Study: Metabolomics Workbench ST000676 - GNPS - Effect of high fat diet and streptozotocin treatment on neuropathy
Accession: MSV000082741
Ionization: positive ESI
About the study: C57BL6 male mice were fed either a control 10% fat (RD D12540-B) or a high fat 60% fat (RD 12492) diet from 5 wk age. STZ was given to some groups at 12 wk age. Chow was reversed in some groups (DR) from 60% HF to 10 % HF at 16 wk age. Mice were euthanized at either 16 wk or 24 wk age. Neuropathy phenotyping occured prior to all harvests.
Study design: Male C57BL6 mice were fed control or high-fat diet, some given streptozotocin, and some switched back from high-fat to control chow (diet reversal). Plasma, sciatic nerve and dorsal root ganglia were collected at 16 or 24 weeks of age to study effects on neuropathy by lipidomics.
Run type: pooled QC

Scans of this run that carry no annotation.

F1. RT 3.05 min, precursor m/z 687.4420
mz = np.array([121.0653, 143.1527, 221.1788, 222.1841, 250.1756, 279.1692, 369.1812, 391.2777, 392.2843, 408.3088, 409.3143, 419.1821, 553.2415, 614.2745, 670.3396, 678.9269, 687.4472])
ab = np.array([3, 4, 4, 5, 4, 4, 4, 6, 5, 12, 22, 5, 5, 17, 82, 74, 100])

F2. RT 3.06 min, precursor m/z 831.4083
mz = np.array([301.1418, 553.2539, 831.4081])
ab = np.array([13, 100, 27])

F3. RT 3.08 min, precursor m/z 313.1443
mz = np.array([91.0548, 149.0230, 205.0841, 212.0957, 239.0687, 296.2063, 313.1411])
ab = np.array([67, 100, 32, 6, 9, 13, 41])

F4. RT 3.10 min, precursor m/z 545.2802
mz = np.array([183.0435, 229.0023, 379.1125, 435.1721, 545.2766])
ab = np.array([16, 35, 11, 100, 78])

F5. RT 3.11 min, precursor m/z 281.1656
mz = np.array([121.0280, 123.0341, 149.0236, 150.0267, 151.0281, 205.0851, 206.0909, 207.0922, 281.1660])
ab = np.array([6, 4, 58, 82, 100, 5, 11, 24, 31])

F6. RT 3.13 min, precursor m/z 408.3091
mz = np.array([57.0732, 81.0224, 149.0225, 150.0892, 164.1009, 167.0310, 178.1311, 192.1378, 195.1228, 206.1507, 220.1676, 221.1723, 222.1857, 248.1583, 250.1779, 251.0463, 266.1764, 278.2004, 279.1628, 307.2582, 362.2977, 363.2372, 391.2828, 391.3008, 391.3299, 391.3547, 406.2858, 408.3063])
ab = np.array([6, 5, 92, 5, 6, 12, 5, 6, 16, 11, 6, 35, 5, 12, 67, 5, 25, 4, 13, 6, 12, 6, 33, 9, 11, 12, 13, 100])

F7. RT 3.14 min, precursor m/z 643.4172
mz = np.array([165.0889, 301.1213, 365.1483, 566.3622, 626.3582, 634.9058, 635.4044, 643.4114])
ab = np.array([5, 5, 17, 9, 27, 91, 7, 100])

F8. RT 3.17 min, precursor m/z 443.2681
mz = np.array([309.2097, 323.2261, 383.2520, 443.2709])
ab = np.array([64, 100, 29, 59])

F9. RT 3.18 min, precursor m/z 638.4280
mz = np.array([59.0624, 338.0227, 343.1516, 526.1810, 578.3683, 582.2352, 582.2707, 593.3566, 620.2865, 621.2933, 621.3182, 638.4282])
ab = np.array([14, 1, 1, 1, 1, 3, 4, 1, 1, 3, 5, 100])

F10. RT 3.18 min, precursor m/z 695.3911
mz = np.array([351.3088, 580.5402])
ab = np.array([100, 10])

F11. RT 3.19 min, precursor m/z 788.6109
mz = np.array([184.0742, 309.2085, 310.2145, 383.2470, 384.2466, 401.2600, 443.2684, 444.2728, 475.3034, 603.5380, 635.4921, 636.4789, 636.4997, 654.5061, 668.5345, 728.5474, 771.5634, 771.5899])
ab = np.array([5, 39, 23, 12, 16, 11, 83, 100, 5, 46, 5, 14, 7, 22, 16, 87, 6, 4])

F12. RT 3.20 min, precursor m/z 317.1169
mz = np.array([216.1077, 219.1790, 317.1153])
ab = np.array([1, 1, 100])

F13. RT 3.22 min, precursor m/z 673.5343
mz = np.array([329.2428, 367.2804, 389.2610, 673.5359])
ab = np.array([100, 17, 6, 77])

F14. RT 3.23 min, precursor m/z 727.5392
mz = np.array([309.2102, 383.2484, 443.2684, 667.5184, 727.5351])
ab = np.array([13, 5, 20, 100, 14])

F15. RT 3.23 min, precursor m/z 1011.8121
mz = np.array([309.2094, 667.5179, 727.5330, 1011.8114])
ab = np.array([6, 89, 16, 100])

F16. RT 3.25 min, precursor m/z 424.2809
mz = np.array([237.1498, 323.2260, 364.2538, 383.2484, 424.2823])
ab = np.array([7, 100, 6, 11, 16])

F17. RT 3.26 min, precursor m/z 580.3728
mz = np.array([219.1757, 301.1404, 302.1445, 395.3659, 470.1897, 520.2542, 580.3751])
ab = np.array([63, 79, 100, 14, 5, 15, 6])

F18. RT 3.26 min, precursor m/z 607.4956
mz = np.array([301.1418, 323.2260, 329.2418, 607.4937])
ab = np.array([56, 83, 45, 100])

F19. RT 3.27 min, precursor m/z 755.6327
mz = np.array([59.0620, 175.1158, 329.2328, 329.2602, 365.1350, 411.2520, 411.3043, 572.4401, 572.4949, 635.5008, 659.2631, 695.4258, 695.4611, 695.5186, 695.5546, 737.5393, 738.5401, 738.5650, 741.5446, 755.6288])
ab = np.array([10, 5, 9, 1, 4, 20, 4, 1, 5, 4, 4, 7, 7, 17, 4, 3, 3, 4, 4, 100])

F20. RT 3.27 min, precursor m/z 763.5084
mz = np.array([185.0743, 309.2078, 367.3080, 378.3507, 383.2340, 383.2534, 401.2547, 419.0592, 419.1979, 419.2200, 419.2398, 419.3121, 578.4794, 578.4969, 580.3882, 635.4776, 635.4956, 635.5231, 653.5029, 653.5345, 690.4440, 703.3807, 703.5168, 704.4072, 705.4448, 705.4973, 727.5361])
ab = np.array([9, 68, 12, 12, 21, 6, 13, 4, 4, 15, 9, 9, 8, 23, 20, 37, 21, 21, 62, 24, 33, 28, 67, 79, 23, 11, 100])

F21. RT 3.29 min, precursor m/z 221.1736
mz = np.array([57.0730, 59.0627, 77.0397, 81.0747, 82.9961, 83.0045, 101.0080, 105.0342, 105.0755, 119.0833, 121.0621, 127.1007, 133.0963, 143.0545, 143.0676, 147.1139, 153.0828, 161.0932, 161.1058, 175.1069, 179.0502, 179.1058, 191.1425, 203.0815, 204.0600])
ab = np.array([18, 14, 4, 17, 4, 21, 42, 19, 17, 5, 21, 29, 16, 22, 17, 6, 17, 39, 12, 19, 25, 22, 13, 100, 20])

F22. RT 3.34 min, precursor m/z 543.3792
mz = np.array([149.0740, 336.2879, 413.3175, 439.2043, 481.2179, 483.2175, 508.3500, 525.3719, 543.3771])
ab = np.array([8, 14, 100, 16, 7, 5, 6, 53, 75])

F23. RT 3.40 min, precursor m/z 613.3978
mz = np.array([134.0988, 163.1131, 179.1083, 219.1750, 223.0906, 235.1742, 301.1414, 313.3032, 335.1271, 335.3325, 372.2336, 484.2505, 540.2861, 540.3082, 540.3320, 553.2598, 596.3777, 596.4807, 613.3905])
ab = np.array([5, 7, 25, 56, 11, 7, 6, 10, 100, 5, 9, 16, 9, 11, 4, 26, 9, 48, 59])

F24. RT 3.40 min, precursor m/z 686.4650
mz = np.array([149.0228, 167.0344, 205.0861, 279.1600, 391.2842, 686.4573])
ab = np.array([29, 7, 7, 32, 100, 20])

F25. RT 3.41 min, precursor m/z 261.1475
mz = np.array([98.9759, 137.0963, 139.9928, 140.9949, 141.0042, 159.0028, 159.9978, 160.0327, 201.0164, 201.0935, 219.0488, 219.1177, 226.1664])
ab = np.array([100, 20, 15, 15, 5, 16, 88, 16, 6, 24, 12, 25, 25])

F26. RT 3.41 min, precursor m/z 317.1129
mz = np.array([57.0718, 59.0674, 98.9761, 121.0983, 135.0736, 196.9321, 233.1915, 256.9583, 256.9722, 257.0361, 300.2613, 317.1165])
ab = np.array([2, 4, 1, 2, 1, 2, 14, 4, 8, 4, 4, 100])

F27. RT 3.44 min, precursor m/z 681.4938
mz = np.array([89.0625, 131.0724, 133.0862, 177.1121, 191.1085, 341.3478, 371.2370, 385.3625, 397.3079, 439.1888, 441.2633, 496.2674, 496.4026, 551.3375, 552.2999, 552.3204, 552.3422, 607.2405, 607.2582, 608.3661, 608.3976, 664.4471, 664.4716, 672.9810, 673.0090, 681.4979])
ab = np.array([2, 1, 3, 4, 2, 1, 1, 1, 1, 1, 1, 4, 1, 1, 1, 1, 4, 2, 6, 2, 6, 10, 12, 9, 1, 100])

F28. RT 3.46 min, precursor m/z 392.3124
mz = np.array([149.0233, 150.0267, 167.0333, 168.0367, 256.2642, 279.1575, 280.1625])
ab = np.array([100, 56, 14, 6, 6, 4, 8])

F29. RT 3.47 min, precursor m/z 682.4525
mz = np.array([59.0622, 119.0868, 133.0669, 165.0276, 237.1662, 261.1144, 279.1330, 307.1210, 353.1848, 353.1993, 356.2857, 397.2000, 496.2681, 531.2729, 545.2234, 545.2531, 581.2442, 608.2625, 608.4017, 609.3943, 637.3292, 664.4589, 665.3451, 665.4365, 665.4750, 673.9847, 682.4523])
ab = np.array([9, 22, 17, 4, 10, 9, 4, 6, 8, 5, 5, 14, 7, 65, 6, 6, 8, 12, 10, 12, 24, 14, 100, 8, 29, 15, 56])

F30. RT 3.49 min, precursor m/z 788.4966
mz = np.array([59.0631, 184.0759, 397.2960, 398.3318, 510.2631, 603.5360, 788.4973])
ab = np.array([3, 1, 1, 1, 1, 11, 100])

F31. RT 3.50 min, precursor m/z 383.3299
mz = np.array([88.1109, 201.1282, 247.2420, 301.1415, 323.2225, 339.0116, 365.3229, 383.3310])
ab = np.array([1, 1, 1, 31, 11, 1, 3, 100])

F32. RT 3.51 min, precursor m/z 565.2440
mz = np.array([159.0853, 215.0145, 215.1384, 223.0510, 241.0746, 260.9745, 279.1158, 297.1104, 335.1750, 397.0703, 423.3329, 424.3502, 453.1213, 453.1478, 467.1407, 467.1627, 509.1929, 529.4262, 529.9086, 565.2498])
ab = np.array([3, 3, 6, 7, 2, 3, 13, 4, 4, 2, 2, 20, 10, 2, 3, 3, 40, 2, 2, 100])

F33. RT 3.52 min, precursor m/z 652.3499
mz = np.array([71.0605, 88.1151, 133.0827, 261.1038, 261.1198, 341.0847, 635.3746, 650.2787, 652.3529])
ab = np.array([1, 13, 1, 3, 1, 1, 5, 2, 100])

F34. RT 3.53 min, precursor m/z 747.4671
mz = np.array([177.0926, 276.0942, 438.2026, 456.2234, 506.1902, 506.2249, 544.2521, 562.2354, 562.2631, 618.3199, 674.3731, 730.4211, 730.4605, 747.4702])
ab = np.array([7, 8, 10, 5, 41, 4, 6, 6, 41, 88, 50, 7, 16, 100])

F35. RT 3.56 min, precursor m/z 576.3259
mz = np.array([119.0866, 133.0670, 149.0214, 151.0235, 186.1595, 205.0843, 263.1289, 279.1497, 280.1692, 298.3044, 308.1177, 397.1949, 531.2772, 531.3177, 559.3010])
ab = np.array([19, 14, 4, 4, 4, 6, 6, 10, 9, 9, 8, 18, 100, 6, 9])

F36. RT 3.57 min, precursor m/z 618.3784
mz = np.array([88.1118, 309.2150, 310.3075, 310.3215, 333.1812, 441.3107, 506.1721, 531.2911, 556.2376, 558.3417, 562.2640, 618.3790])
ab = np.array([16, 1, 3, 2, 2, 2, 2, 3, 1, 2, 2, 100])

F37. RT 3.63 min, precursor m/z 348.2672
mz = np.array([57.0753, 98.9797, 98.9881, 109.0975, 113.0647, 147.0916, 169.0912, 174.9939, 228.2282, 252.9946, 313.2708, 331.0005, 331.1832, 331.2690, 331.2867])
ab = np.array([5, 7, 19, 14, 15, 4, 14, 18, 21, 22, 100, 22, 25, 76, 93])

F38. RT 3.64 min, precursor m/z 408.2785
mz = np.array([149.0229, 167.0336, 279.1600, 348.2571, 391.2833, 408.2844])
ab = np.array([100, 13, 9, 7, 72, 12])

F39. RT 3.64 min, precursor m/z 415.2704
mz = np.array([59.0618, 88.1102, 88.1173, 107.0845, 119.0843, 135.0806, 135.0944, 190.0229, 295.0722, 301.1463, 302.1467, 303.1372, 303.1530, 355.1032, 397.3592, 415.2726])
ab = np.array([2, 1, 2, 1, 14, 3, 1, 1, 2, 1, 3, 1, 5, 3, 2, 100])

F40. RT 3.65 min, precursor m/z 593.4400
mz = np.array([89.0599, 133.0870, 177.1187, 199.1211, 221.1388, 284.2972, 310.3143, 341.3409, 363.1800, 413.2793, 458.7911, 533.2449, 576.3627, 584.9323, 593.4383])
ab = np.array([5, 6, 1, 2, 2, 4, 3, 3, 1, 1, 4, 1, 1, 21, 100])

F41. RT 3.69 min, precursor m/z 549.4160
mz = np.array([89.0628, 119.0852, 133.0677, 133.0849, 177.1124, 204.9836, 221.1388, 243.1519, 265.1715, 271.1159, 309.2009, 317.1077, 385.3681, 398.2067, 406.2540, 414.7624, 447.4072, 489.2509, 490.2504, 503.3008, 520.3083, 532.2779, 532.3127, 532.3767, 540.9000, 540.9255, 547.6665, 549.4158])
ab = np.array([4, 2, 2, 6, 5, 2, 3, 2, 4, 1, 2, 10, 2, 1, 5, 2, 2, 13, 1, 2, 1, 14, 4, 1, 26, 3, 2, 100])

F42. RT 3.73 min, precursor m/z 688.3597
mz = np.array([105.0705, 149.0253, 150.0271, 167.0364, 206.0905, 279.1592, 280.1680, 281.1600, 297.1938, 297.2388, 298.3435, 391.2833, 392.2924, 393.2728, 393.3013, 409.3291, 413.2004, 413.2386, 431.2226, 483.3571, 503.3012, 511.2529, 549.2815, 551.2856, 628.3079, 671.3406, 671.4893, 688.3652])
ab = np.array([9, 18, 8, 4, 7, 19, 7, 8, 6, 4, 12, 36, 35, 6, 13, 7, 5, 5, 12, 4, 9, 6, 9, 44, 5, 53, 5, 100])

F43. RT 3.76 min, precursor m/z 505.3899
mz = np.array([59.0639, 89.0588, 133.0847, 134.0659, 177.1130, 221.1345, 265.1634, 338.2154, 362.2186, 488.2745, 488.3676, 496.8792, 497.3783, 503.3122, 505.3879])
ab = np.array([5, 5, 11, 4, 5, 4, 4, 6, 8, 2, 6, 48, 4, 8, 100])

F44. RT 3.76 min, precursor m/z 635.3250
mz = np.array([163.1091, 215.1399, 219.1745, 271.2028, 279.1161, 305.0342, 335.1746, 361.0882, 361.1075, 417.1499, 467.1357, 523.2030, 579.2640, 635.3239])
ab = np.array([2, 1, 4, 2, 3, 2, 1, 1, 2, 1, 7, 17, 23, 100])

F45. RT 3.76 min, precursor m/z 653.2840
mz = np.array([220.1770, 369.1750, 468.1512, 524.2047, 541.1618, 580.2504, 580.2792, 597.2228, 635.3152, 636.3293, 653.2813])
ab = np.array([7, 7, 6, 13, 15, 4, 13, 17, 8, 100, 84])

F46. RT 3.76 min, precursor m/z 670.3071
mz = np.array([541.1611, 597.2198, 653.2852, 653.3700, 670.3132])
ab = np.array([16, 26, 100, 5, 31])

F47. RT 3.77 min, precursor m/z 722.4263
mz = np.array([59.0646, 88.1148, 233.1351, 291.2371, 301.1444, 413.2684, 532.2667, 532.2956, 537.4396, 705.3823, 705.4755, 722.4217])
ab = np.array([1, 3, 1, 1, 1, 15, 2, 3, 1, 2, 1, 100])

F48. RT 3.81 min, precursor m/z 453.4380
mz = np.array([59.0637, 89.0577, 118.1199, 157.1028, 175.1303, 239.1421, 239.1568, 251.1062, 375.3637, 379.3118, 391.0358, 393.0474, 393.2397, 393.3068, 397.2383, 412.2361, 413.2702, 417.4091, 418.3801, 435.3394, 435.4062, 435.4362, 436.3311, 436.3630, 451.9333, 453.4420])
ab = np.array([25, 3, 4, 1, 2, 2, 4, 2, 1, 3, 6, 3, 1, 5, 2, 2, 34, 2, 3, 4, 10, 8, 3, 6, 2, 100])

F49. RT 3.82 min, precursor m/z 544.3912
mz = np.array([59.0624, 81.0722, 88.1121, 113.0586, 129.1087, 130.0953, 135.0788, 153.1361, 154.1083, 154.1237, 167.9973, 179.9920, 227.0827, 266.1696, 309.2837, 350.2295, 355.2942, 355.3141, 413.2698, 467.3778, 490.2855, 509.3805, 526.1188, 527.3936, 544.3909])
ab = np.array([4, 1, 22, 2, 3, 3, 2, 3, 9, 2, 8, 2, 10, 10, 6, 1, 10, 3, 13, 6, 4, 12, 3, 1, 100])

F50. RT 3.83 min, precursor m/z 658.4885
mz = np.array([59.0604, 86.0781, 133.0644, 133.0841, 177.0895, 219.1725, 227.9897, 268.1310, 268.1592, 367.2210, 413.2684, 459.2812, 469.3557, 538.3179, 554.2629, 623.4377, 623.4741, 641.3908, 656.3813, 658.4905])
ab = np.array([2, 1, 4, 1, 12, 1, 1, 2, 3, 1, 1, 9, 2, 5, 1, 1, 4, 10, 3, 100])

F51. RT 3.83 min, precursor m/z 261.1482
mz = np.array([54.9900, 98.9754, 99.9799, 139.9977, 141.0059, 142.0882, 158.9961, 159.0296, 159.9940, 160.0088, 160.0399, 201.0636, 220.1009])
ab = np.array([12, 100, 10, 24, 12, 19, 29, 7, 20, 20, 39, 29, 38])
